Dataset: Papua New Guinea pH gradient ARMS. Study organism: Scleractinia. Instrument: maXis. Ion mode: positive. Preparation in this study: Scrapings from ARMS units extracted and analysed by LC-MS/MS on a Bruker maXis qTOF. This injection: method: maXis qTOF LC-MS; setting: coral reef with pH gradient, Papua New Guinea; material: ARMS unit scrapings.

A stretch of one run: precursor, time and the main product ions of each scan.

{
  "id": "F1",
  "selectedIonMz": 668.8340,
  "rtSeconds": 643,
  "mass_to_charge": [226.9524,158.9610,430.9113,566.8839,634.8862,362.9244,665.3330,159.9663,500.9285,665.8824,286.1026,294.9458,535.4955,498.8811,666.2509,227.1107,555.1581,602.5028,651.5247,208.1031,312.9408,270.9682,667.1463,237.1032,240.9651,533.2090,224.0826,232.0954,467.3683,667.2683,227.9602,665.6232,530.8633,664.4144,666.4937,396.9216],
  "intensity": [100,32,32,22,20,18,18,16,16,15,14,14,14,13,13,13,13,13,13,12,12,12,12,12,12,12,12,12,12,12,11,11,11,11,11,11]
}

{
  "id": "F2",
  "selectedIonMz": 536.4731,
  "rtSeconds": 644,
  "mass_to_charge": [262.2550,280.2637,263.2549,158.9645,256.2600,129.9886,262.2087,265.9625,307.9658,197.9946,93.0696,334.3745,366.8985,471.3340,226.9494,130.9914,318.1632,533.3776,197.9713,353.3229,360.9501,264.2521,267.1560,266.9609,500.4711,251.2517,281.2798,305.1086,250.2505,313.2163,133.1058,333.2510,332.1329,291.2090,477.3264,230.9272],
  "intensity": [100,46,35,22,21,18,12,11,11,11,11,10,10,10,10,9,9,9,9,9,9,9,9,9,9,9,9,9,8,8,8,8,8,8,8,8]
}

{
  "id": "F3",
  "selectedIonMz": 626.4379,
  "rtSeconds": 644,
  "mass_to_charge": [558.4883,226.9561,559.4909,216.9291,200.9480,253.1236,373.2354,158.9697,283.2693,276.9376,285.0642,340.3584,610.4142,258.2407,503.8873,294.9295,352.9052,476.1994,623.4443,624.5231,624.6351,624.3689,298.9728,313.1776,544.4779,573.3882,493.3596,623.4003,301.1516,501.3441,540.9451,558.5522,282.9579,489.9001,388.9695,606.6096],
  "intensity": [100,61,58,28,20,18,17,17,15,14,14,14,13,13,13,12,12,12,12,12,12,11,11,11,11,11,10,10,10,10,10,10,9,9,9,9]
}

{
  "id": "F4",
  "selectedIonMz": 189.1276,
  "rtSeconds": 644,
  "mass_to_charge": [134.0965,173.1067,149.1193,135.1043,150.1242,146.0961,118.9686,174.1261,159.0972,160.1027,120.0769,106.9017,145.0767,119.9788,148.1093,161.1115,154.8433,106.9181,100.9577],
  "intensity": [100,52,35,34,31,23,23,20,19,18,17,17,16,14,14,14,10,9,5]
}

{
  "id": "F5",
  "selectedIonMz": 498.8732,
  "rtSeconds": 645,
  "mass_to_charge": [158.9654,226.9518,496.5718,495.5708,173.1243,496.3312,90.9791,233.0460,459.3756,295.0115,497.3238,224.0922,251.0697,205.0146,250.0616,479.2371,271.3097,235.0402,366.8955,440.2769,150.9552,459.3159,227.9608,363.3550,262.2538,277.0171,225.1480,483.3105,253.0635,294.8645,421.8330,200.9881,228.9602,240.2650,360.3340,159.0694],
  "intensity": [100,77,31,14,9,8,8,7,7,7,7,5,5,5,5,5,5,5,5,5,5,5,5,5,4,4,4,4,3,3,3,3,3,3,3,2]
}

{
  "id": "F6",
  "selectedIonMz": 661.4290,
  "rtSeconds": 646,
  "mass_to_charge": [659.5101,225.0763,658.5156,362.9288,226.9479,227.0903,659.3882,218.9207,244.2049,179.0742,165.0866,420.8852,270.8805,265.9668,416.9951,293.1463,488.8830,591.3353,455.3441,599.5278,641.5373,226.0747,193.0910,207.1370,416.2111,292.2050,171.9871,547.2957,107.9619,236.9449,237.1226,461.1775,372.0521,331.1145,619.3068,640.9880],
  "intensity": [100,72,58,49,46,37,35,35,35,34,32,30,29,28,28,27,27,26,26,26,26,25,24,24,24,23,23,22,21,21,21,21,21,20,20,20]
}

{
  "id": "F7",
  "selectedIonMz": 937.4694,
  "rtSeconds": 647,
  "mass_to_charge": [801.5484,226.9511,802.5449,803.5684,566.8812,362.9291,430.9214,770.8483,348.9872,469.9302,906.8602,634.8818,760.8104,158.9657,160.9666,294.9366,404.9018,826.8872,448.3369,692.8212,494.5686,844.0175,828.8073,625.9425,803.5112,719.8317,446.3838,587.3170,804.5714,135.0001,206.2005,499.8939,890.2045,838.8143,636.4272,872.5154],
  "intensity": [100,87,66,33,30,29,24,22,20,17,15,15,15,15,15,15,15,15,14,14,14,14,14,14,14,13,13,13,13,12,12,12,12,12,11,11]
}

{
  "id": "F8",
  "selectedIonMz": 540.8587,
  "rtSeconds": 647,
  "mass_to_charge": [200.9526,226.9488,336.9231,265.9622,404.9138,337.9283,256.1836,158.9652,446.8783,538.3713,262.2490,371.6853,473.8947,400.9310,404.8137,430.9251,446.9474,457.2937,266.9658,498.8888,330.8337,201.9474,431.9249,515.8782,268.9955,268.9693,334.9623,497.3165,539.2860,333.9469,515.2953,197.9709,501.5550,279.0662,435.8922,535.0839],
  "intensity": [100,92,69,46,32,21,20,19,19,18,17,16,15,15,15,15,14,14,14,14,14,13,13,13,13,12,12,12,12,12,12,11,11,10,10,10]
}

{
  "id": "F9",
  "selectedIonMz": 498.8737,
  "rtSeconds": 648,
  "mass_to_charge": [158.9628,226.9507,496.5706,495.5699,90.9758,227.9518,497.3285,271.3145,253.0744,454.3786,497.2540,252.8782,429.2733,131.8895,296.9818,496.3320,160.9652,456.4001,294.9446,230.9210,159.9581,160.8453,245.2182,337.2169,225.0749,361.2729,150.9528,199.1515,251.0617,230.7352,270.3090,235.0448,285.1530,495.1793,497.2097,227.2028],
  "intensity": [100,50,29,20,10,8,7,6,6,5,5,5,5,5,5,5,5,5,4,4,4,4,4,4,4,4,3,3,3,3,3,3,3,3,3,2]
}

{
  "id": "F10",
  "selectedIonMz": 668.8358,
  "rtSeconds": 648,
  "mass_to_charge": [226.9493,430.9149,566.8903,362.9209,498.8995,158.9620,294.9376,584.4023,326.9033,464.9107,499.9093,665.5203,249.1796,437.1809,500.8908,598.4270,409.9711,264.9307,404.8695,527.8026,463.0607,431.3251,460.0938,227.9623,423.9133,336.9209,396.8803,498.0265,568.8947,580.9962,535.4565,590.4558,431.9205,580.0181,634.8413,465.1963],
  "intensity": [100,74,33,31,31,24,24,18,17,17,17,16,16,15,15,15,14,14,14,13,13,12,12,12,11,11,11,11,11,11,10,10,10,10,10,10]
}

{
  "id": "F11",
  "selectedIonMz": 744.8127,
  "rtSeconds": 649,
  "mass_to_charge": [226.9498,472.9047,362.9338,404.9115,336.9269,401.9353,540.8840,469.9270,265.9628,608.8785,634.8740,430.9029,498.9330,676.5190,256.1198,472.9937,139.8572,742.5580,668.4706,677.5573,296.9429,607.0231,227.9563,242.9330,294.9412,333.9503,469.3563,473.8977,515.8824,631.1761,677.3559,240.0876,315.0908,503.0222,542.9151,740.6435],
  "intensity": [100,62,57,44,32,31,27,26,25,24,23,23,22,20,18,17,17,16,16,16,15,15,15,14,14,14,14,14,14,14,14,14,14,14,14,14]
}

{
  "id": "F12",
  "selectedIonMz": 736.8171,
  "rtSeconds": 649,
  "mass_to_charge": [226.9501,498.8937,566.8916,430.9171,598.4377,362.9198,462.8748,734.5844,150.1265,702.8713,158.9624,175.0321,294.9378,490.8840,552.9589,494.5615,567.9030,634.9148,305.1432,265.9585,311.9335,398.9129,415.0885,363.9295,404.9095,647.5000,328.0449,370.1864,448.8846,498.9271,650.3492,625.1308,446.9724,602.0995,667.4631,667.3442],
  "intensity": [100,28,20,20,18,16,15,15,14,14,13,12,12,12,11,11,11,11,11,10,10,10,10,10,10,10,10,10,9,9,9,9,9,9,9,9]
}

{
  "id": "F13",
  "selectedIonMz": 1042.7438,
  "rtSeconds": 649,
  "mass_to_charge": [226.9513,566.8845,702.8699,634.8779,430.9133,498.9037,838.8381,770.8511,431.9182,158.9641,362.9311,437.8892,635.8889,636.8929,828.7988,242.9252,542.3066,1039.8658,499.9724,704.8742,294.9467,676.9091,582.8915,447.9079,608.8683,469.3421,497.8165,368.1201,540.9033,568.8937,570.8746,692.9089,775.8115,352.8964,635.4774,532.3834],
  "intensity": [100,100,87,83,80,71,38,36,35,34,32,31,27,24,23,21,21,21,20,20,20,20,19,19,19,18,18,18,18,18,17,17,17,17,17,16]
}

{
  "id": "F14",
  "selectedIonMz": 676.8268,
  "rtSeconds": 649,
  "mass_to_charge": [226.9525,336.9344,158.9664,401.9361,200.9550,265.9595,404.9132,266.9673,378.8970,472.8962,294.9431,150.1323,406.9008,448.9085,451.3491,613.1756,639.3563,362.9431,469.9243,379.9320,607.4969,270.9852,338.9352,430.9165,515.8857,608.8832,164.1392,570.8604,251.1295,331.1796,566.8776,187.0712,498.9317,535.3817,607.4331,249.1563],
  "intensity": [100,63,38,35,33,32,29,26,25,23,21,19,18,18,18,18,18,18,17,17,16,16,16,16,16,16,16,16,16,16,16,15,15,15,14,14]
}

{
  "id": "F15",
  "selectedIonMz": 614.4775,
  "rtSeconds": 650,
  "mass_to_charge": [226.9531,165.1274,408.8945,257.0714,141.0421,200.9660,459.9174,381.2832,236.9877,265.9570,158.9664,109.1022,202.9595,372.0712,216.9199,379.2186,430.3860,302.7977,312.2308,583.3865,276.2028,311.2495,313.2690,191.1380,367.2695,420.8769,442.1035,544.4638,174.9384,443.0204,612.4317,222.1450,352.9189,438.2580,574.4058,148.1224],
  "intensity": [100,88,84,81,78,78,76,73,69,68,66,65,65,64,62,62,62,61,61,61,60,59,59,56,56,56,56,56,55,55,55,54,53,53,53,52]
}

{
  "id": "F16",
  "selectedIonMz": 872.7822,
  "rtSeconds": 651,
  "mass_to_charge": [226.9543,430.9241,566.8817,838.8381,362.9288,227.9636,430.8939,702.8890,770.8448,294.9345,499.9012,587.3232,668.9019,869.5658,148.9616,150.1250,242.9345,666.8754,158.9613,227.1892,529.9982,634.8864,483.1922,417.9057,481.3347,804.8250,498.9138,582.8626,704.8623,802.4160,600.8906,641.9353,733.4459,871.2098,52.0267,272.9774],
  "intensity": [100,32,32,26,21,21,20,20,19,18,16,16,16,15,14,14,14,14,13,13,13,13,13,13,13,13,12,12,12,12,12,12,12,12,11,11]
}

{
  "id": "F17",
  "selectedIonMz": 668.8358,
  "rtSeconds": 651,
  "mass_to_charge": [226.9521,362.9292,158.9632,294.9399,498.8990,430.9169,566.8979,567.8828,602.5142,388.9497,235.0828,404.9120,604.5719,465.2163,264.9291,466.2170,266.9835,283.9294,218.9206,242.9438,394.9187,396.8807,472.9144,532.2043,431.9201,634.8801,230.9331,240.1970,394.8736,432.3452,603.5251,608.8907,666.5003,666.6082,216.9287,283.2692],
  "intensity": [100,38,36,34,27,25,22,14,12,11,10,10,10,10,10,10,10,10,9,9,9,9,9,9,9,9,8,8,8,8,8,8,8,8,8,8]
}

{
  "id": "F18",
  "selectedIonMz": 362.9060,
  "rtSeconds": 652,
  "mass_to_charge": [158.9642,226.9518,122.0974,230.0644,288.1449,240.0534,275.1501,247.1666,263.1261,232.0549,307.1469,361.2425,290.1653,326.2018],
  "intensity": [100,29,10,9,9,8,8,8,8,7,7,6,4,3]
}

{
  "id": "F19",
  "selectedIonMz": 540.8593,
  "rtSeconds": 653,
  "mass_to_charge": [200.9507,226.9511,158.9656,129.9875,130.1582,210.1946,201.9585,198.9969,504.3171,331.2607,379.9217,128.9531,265.9590,538.5785,111.0055,160.1217,268.9494,362.9315,242.9261,235.1667,429.2030,130.9882,135.0115,243.9358,539.2253,181.0224,378.9215,406.8981,341.2377,107.0882,403.2691,213.0521,537.6182,295.1222,178.1740,484.3708],
  "intensity": [100,54,35,25,20,19,18,17,17,17,15,14,13,13,13,13,13,13,12,12,12,12,11,11,11,10,10,10,8,8,8,7,7,6,6,5]
}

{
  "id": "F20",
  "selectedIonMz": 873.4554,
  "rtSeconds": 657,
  "mass_to_charge": [226.9570,603.3394,430.9160,294.9386,702.8596,150.1299,401.9490,770.8471,601.3297,498.9114,566.8797,395.1562,472.8959,542.4736,577.3386,293.1447,403.2680,566.9200,582.9157,403.9357,243.0121,265.9603,575.4345,626.8429,174.9438,349.1976,437.1880,439.3671,611.5851,152.0649,446.9080,235.1043,571.8691,537.2761,568.9269,738.2889],
  "intensity": [100,84,77,72,69,62,55,46,46,44,44,36,35,35,34,34,31,31,31,30,30,30,30,29,29,29,29,29,28,28,28,26,26,25,25,25]
}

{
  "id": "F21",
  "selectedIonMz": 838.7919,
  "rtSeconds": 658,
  "mass_to_charge": [430.9147,362.9250,226.9511,498.9011,499.9040,431.9116,634.8683,566.8920,227.9486,457.3416,294.9417,164.1361,354.9020,634.9185,158.1565,158.9645,490.3873,514.8990,770.8346,159.9661,363.9419,391.1219,572.5287,835.6970,90.9788,189.1396,427.8532,835.4208,565.2897,771.8561,575.3273,637.0665,767.6321,362.7091,295.2737,547.8246],
  "intensity": [100,99,65,25,18,18,16,13,8,8,8,8,7,7,7,6,6,6,6,6,6,6,6,6,6,6,6,6,6,6,5,5,5,5,5,5]
}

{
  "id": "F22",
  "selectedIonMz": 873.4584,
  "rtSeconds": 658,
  "mass_to_charge": [226.9524,430.9173,498.9045,601.3387,158.9643,634.8892,694.8463,420.2755,602.3198,159.9687,175.0379,702.8698,472.9086,667.4952,737.3942,225.1144,515.8749,218.9228,401.9396,462.3518,754.2862,243.9351,544.1741,362.9271,641.5551,871.5007,566.8975,750.5468,770.8588,871.7267,150.1293,322.1253,604.3520,227.9510,499.8996,228.9557],
  "intensity": [100,53,36,33,33,30,26,24,23,23,23,23,21,21,20,19,19,19,19,19,19,18,18,18,18,18,17,17,17,17,17,17,17,17,17,16]
}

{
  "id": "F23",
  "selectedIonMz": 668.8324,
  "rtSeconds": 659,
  "mass_to_charge": [226.9517,362.9246,430.9155,498.8939,158.9648,566.8937,406.9637,150.1342,397.0798,364.9184,381.1925,465.2277,440.3380,431.8969,336.9378,431.0123,208.0024,531.4728,447.9209,337.9235,399.2441,461.9069,494.5521,603.5037,666.6368,123.9387,294.9460,394.8981,405.3514,462.8569,472.9042,666.5179,137.0592,432.9191,601.4959,167.8772],
  "intensity": [100,43,40,33,27,23,18,17,16,16,16,15,14,14,14,14,13,13,13,13,13,13,12,12,12,12,12,12,12,12,12,12,12,12,12,11]
}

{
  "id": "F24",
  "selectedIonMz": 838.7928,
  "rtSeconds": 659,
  "mass_to_charge": [430.9155,226.9510,362.9268,498.9025,566.8894,158.9617,294.9366,431.9118,702.8545,158.9911,498.9969,363.9264,567.8685,709.5124,513.1531,700.5012,364.9285,613.5386,568.9016,432.9984,499.9003,707.3618,711.8203,500.8169,500.9148,760.8433,770.8947,804.5913,216.9251,227.9631,365.9267,420.8839,692.8284,836.6627,835.6628,836.7825],
  "intensity": [100,71,55,33,30,12,8,7,6,5,5,5,5,5,5,4,4,4,4,4,4,4,4,4,4,4,4,4,4,4,4,4,4,4,4,4]
}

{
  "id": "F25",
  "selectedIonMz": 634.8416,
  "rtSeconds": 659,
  "mass_to_charge": [226.9521,158.9638,294.9383,362.9259,228.9521,227.9548,265.9659,564.4055,243.9461,197.0429,262.0822,438.2151,90.9788,379.1826,577.3391,283.2483,244.9574,310.3093,362.9898,285.2380,256.1779,227.1534,295.0071,465.3567,632.6591,537.2466,243.0982,252.0759,432.9235],
  "intensity": [100,33,12,10,5,5,3,3,3,3,3,3,3,3,3,2,2,2,2,2,2,2,2,2,2,2,2,2,2]
}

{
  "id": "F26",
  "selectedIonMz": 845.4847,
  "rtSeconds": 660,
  "mass_to_charge": [226.9515,777.5482,778.5485,575.3328,566.8961,801.5458,779.5616,218.9317,362.9299,843.4989,465.3739,145.9645,779.0276,200.9510,843.5779,505.8846,235.1310,331.1226,581.7468,469.9175,294.9388,299.1715,158.9636,421.9093,431.9054,650.8387,623.9592,241.1906,573.8488,634.8887,401.9330,576.4308,352.9066,377.2590,500.9193,302.9873],
  "intensity": [100,80,70,28,23,22,22,19,19,17,16,15,15,14,14,14,14,14,14,13,13,13,13,13,13,13,12,12,12,12,12,12,11,11,11,11]
}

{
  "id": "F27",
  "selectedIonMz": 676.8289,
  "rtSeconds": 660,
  "mass_to_charge": [336.9250,226.9528,404.9107,265.9668,430.9140,200.9515,472.9031,362.9281,158.9651,401.9349,583.8779,333.2027,164.1413,267.9641,181.0847,242.9200,243.9492,513.9423,406.9639,440.3674,615.5268,268.9505,470.9291,607.3038,410.9236,90.9864,333.3517,474.8974,540.8995,405.9287,674.5195,333.9482,221.9723,390.3235,498.9094,266.9568],
  "intensity": [100,60,49,31,31,30,27,27,26,24,24,20,19,19,18,17,17,16,16,16,16,15,14,14,14,14,14,14,14,14,14,13,13,13,13,13]
}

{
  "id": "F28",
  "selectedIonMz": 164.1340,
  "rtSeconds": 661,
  "mass_to_charge": [135.1048,134.0962,149.1187,120.0807,148.1139,136.1071,150.1252,147.1041,106.0656,91.0510,122.0935,162.1231,121.0731,146.0993,133.0835,121.0902,119.0712,131.0703,160.1073,136.0872,52.9681,123.0674,120.1464,147.0751],
  "intensity": [100,98,25,24,22,20,19,13,10,9,9,9,8,8,8,7,7,7,7,7,6,5,4,3]
}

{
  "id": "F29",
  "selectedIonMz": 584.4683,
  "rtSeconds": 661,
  "mass_to_charge": [226.9489,158.9655,336.9369,366.9021,175.0381,108.9482,133.1248,330.8493,380.0165,171.1108,242.9308,265.9596,183.1232,120.0831,326.2716,171.9997,159.9688,200.9525,133.9781,311.2953,544.5461,266.9504,232.0954,357.2269,407.2332,243.9438,555.4301,158.1091,281.2290,327.2321,346.2759,349.2896,107.9674,174.9960,327.2033,244.9361],
  "intensity": [100,77,73,35,35,34,34,32,31,31,31,31,30,30,29,28,27,27,27,27,27,26,26,26,26,25,25,24,24,24,24,24,22,22,22,21]
}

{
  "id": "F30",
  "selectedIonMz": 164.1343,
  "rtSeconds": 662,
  "mass_to_charge": [134.0965,135.1033,149.1205,148.1100,120.0803,150.1182,118.0630,147.0986,107.0780,136.1067,94.0660,162.1300,132.0818,138.0788,121.0836,160.1041,106.9050,116.0541,150.0459,138.8985],
  "intensity": [100,82,34,21,17,10,10,10,9,9,9,8,7,7,7,6,6,6,5,5]
}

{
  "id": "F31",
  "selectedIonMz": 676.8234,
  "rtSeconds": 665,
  "mass_to_charge": [336.9322,404.9185,472.9050,469.9103,265.9630,270.9826,226.9545,200.9470,227.9584,673.5259,158.9677,674.5217,430.9099,337.9206,221.1225,337.9499,405.9574,301.1994,611.4494,310.1204,406.9180,308.2273,498.9087,641.0523,266.9702,434.9020,469.9380,515.9006,401.9369,540.9001,673.4897,294.9495,315.1877,674.5876,129.9864,338.9567],
  "intensity": [100,40,38,32,30,27,25,24,21,20,17,17,17,17,17,17,17,16,16,16,16,15,15,15,14,14,14,13,13,13,13,13,13,13,13,13]
}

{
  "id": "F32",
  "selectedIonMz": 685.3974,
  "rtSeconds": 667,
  "mass_to_charge": [383.2577,683.3856,226.9548,362.9250,365.3438,681.7818,526.9443,683.4457,384.2598,140.9563,185.1373,248.1004,325.2184,336.9325,148.0055,393.3089,430.9133,227.9477,379.2246,498.9071,548.3644,265.9590,327.2263,312.9788,472.9012,540.9238,661.2669,158.9644,451.9052,556.8086,683.5178,398.8579,401.9362,361.2701,551.4679,566.8752],
  "intensity": [100,76,59,54,47,46,45,42,41,40,40,38,38,38,37,35,35,34,34,34,33,33,31,31,31,31,31,30,30,30,30,28,28,27,26,26]
}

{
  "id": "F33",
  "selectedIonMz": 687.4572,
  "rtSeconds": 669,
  "mass_to_charge": [685.4343,226.9499,265.9631,685.5035,383.2525,472.9227,281.9328,150.1211,551.3787,431.2759,242.9332,327.2239,381.2889,239.9552,336.9290,362.9151,362.9413,366.9086,406.2726,136.0891,227.9586,294.9175,221.9688,608.9120,384.2568,417.9198,469.9390,491.3828,535.2314,401.9359,404.9160,307.1543,443.9317,370.9223,430.9129,684.3611],
  "intensity": [100,36,28,23,22,22,21,21,20,20,19,19,19,18,17,17,17,17,17,16,16,16,16,16,15,14,14,14,14,14,14,13,13,12,12,12]
}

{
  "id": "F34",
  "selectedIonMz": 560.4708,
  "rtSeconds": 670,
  "mass_to_charge": [226.9492,158.9652,174.9401,524.8217,216.9262,281.0413,239.9676,159.9708,357.1694,218.9165,525.3370,234.2219,222.1289,260.1424,145.9642,157.0967,555.1892,214.9243,551.8695,185.1345,208.1427,219.0902,350.9531,319.1561,518.9839,247.1482,552.9360,243.9458,366.9086,479.5437,493.3878,558.4543,543.4856,555.4143,558.5753,263.2362],
  "intensity": [100,59,49,42,40,34,32,30,30,30,29,29,27,27,26,26,26,25,25,24,24,24,24,23,23,23,23,22,22,22,22,21,20,20,20,19]
}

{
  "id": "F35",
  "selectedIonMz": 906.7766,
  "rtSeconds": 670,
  "mass_to_charge": [430.9138,362.9233,226.9504,566.8868,498.8986,294.9397,634.8790,431.9163,567.9132,702.8780,488.8889,420.8867,500.9242,769.7546,365.2027,546.4081,542.3683,363.9406,158.9637,567.8796,499.9002,242.9238,760.8247,770.8640,550.3322,364.9137,560.4911,705.5824,429.1210,837.6349,259.9144,710.1413,289.1224,441.2310,619.4615,839.9059],
  "intensity": [100,79,56,50,37,24,20,16,11,11,9,9,8,8,8,8,8,7,7,7,7,7,7,7,7,7,7,6,6,6,6,6,6,6,6,6]
}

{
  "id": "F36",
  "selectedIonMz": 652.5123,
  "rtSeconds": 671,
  "mass_to_charge": [226.9511,243.9438,404.9088,336.9247,158.9630,362.9247,649.4760,351.2812,649.4160,451.1182,157.1266,225.1527,452.3660,288.8889,273.9467,636.5829,453.3528,129.9858,176.9410,265.9628,108.9520,346.2377,244.9909,315.1935,563.3358,401.9277,621.3998,409.2946,200.9552,245.0376,344.2114,430.9153,586.5021,338.9186,650.4867,329.2068],
  "intensity": [100,61,30,29,27,27,22,16,16,16,15,15,15,15,14,14,14,13,13,13,13,13,13,13,13,12,12,12,12,12,12,12,12,11,11,11]
}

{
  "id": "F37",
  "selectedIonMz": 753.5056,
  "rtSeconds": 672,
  "mass_to_charge": [226.9498,362.9301,401.9479,158.9647,430.9205,227.9505,605.9033,238.1152,394.2919,413.2662,675.8752,271.1312,472.8902,540.8864,129.9858,404.9138,441.2980,469.9260,711.4786,686.4348,751.5260,566.8605,366.9048,398.7781,687.5032,530.8754,498.8918,562.4766,607.1306,608.3669,711.3652,712.3585,365.9409,709.3794,466.5197,669.8605],
  "intensity": [100,66,63,46,37,36,35,35,35,35,35,34,34,34,34,32,32,32,31,31,31,29,29,29,29,28,28,28,28,28,28,28,27,27,26,26]
}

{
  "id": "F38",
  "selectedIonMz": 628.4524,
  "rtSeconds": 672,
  "mass_to_charge": [560.4987,561.5052,282.2721,226.9511,352.8982,370.2901,265.2494,160.0539,594.5370,562.5120,379.9162,106.0477,362.9230,372.3034,252.2711,565.2980,324.2872,566.6473,330.2947,336.9188,563.3265,300.2891,384.3221,237.1917,200.9519,477.4366,575.3405,264.2707,614.5836,427.3584,198.1446,434.9039,349.6978,312.2924,489.8972,561.4246],
  "intensity": [100,41,14,13,10,10,9,8,8,8,8,7,7,7,7,6,6,6,6,6,6,6,6,5,5,5,5,5,5,5,5,5,5,5,5,5]
}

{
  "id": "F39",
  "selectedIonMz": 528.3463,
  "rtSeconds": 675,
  "mass_to_charge": [157.1041,133.1015,173.1326,223.1455,209.1314,195.1165,210.1373,211.1470,197.1317,288.1844,134.1007,119.0888,226.9495,437.3074,183.1178,143.0880,198.1355,251.1799,199.1474,237.1633,275.1812,222.1379,273.1604,221.1338,132.0925,436.3210,169.0997,264.1817,526.3445,170.1112,276.1915,146.1119,161.1193,120.0935,174.1341,182.1035],
  "intensity": [100,69,64,43,41,41,38,34,33,32,32,31,31,30,29,29,29,29,27,27,27,26,25,25,23,23,21,20,20,20,19,19,19,18,18,18]
}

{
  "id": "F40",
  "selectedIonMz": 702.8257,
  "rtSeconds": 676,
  "mass_to_charge": [226.9527,362.9309,430.9166,158.9653,294.9392,227.9582,498.9062,499.9106,431.9133,228.9537,465.3628,226.9945,307.2574,296.9427,265.9637,418.0771,253.0098,301.9363,432.9831,327.2584,597.3763,515.8817,699.5840,437.2050,363.9350],
  "intensity": [100,20,11,8,7,7,7,4,3,3,3,3,3,3,2,2,2,2,2,2,2,2,2,2,2]
}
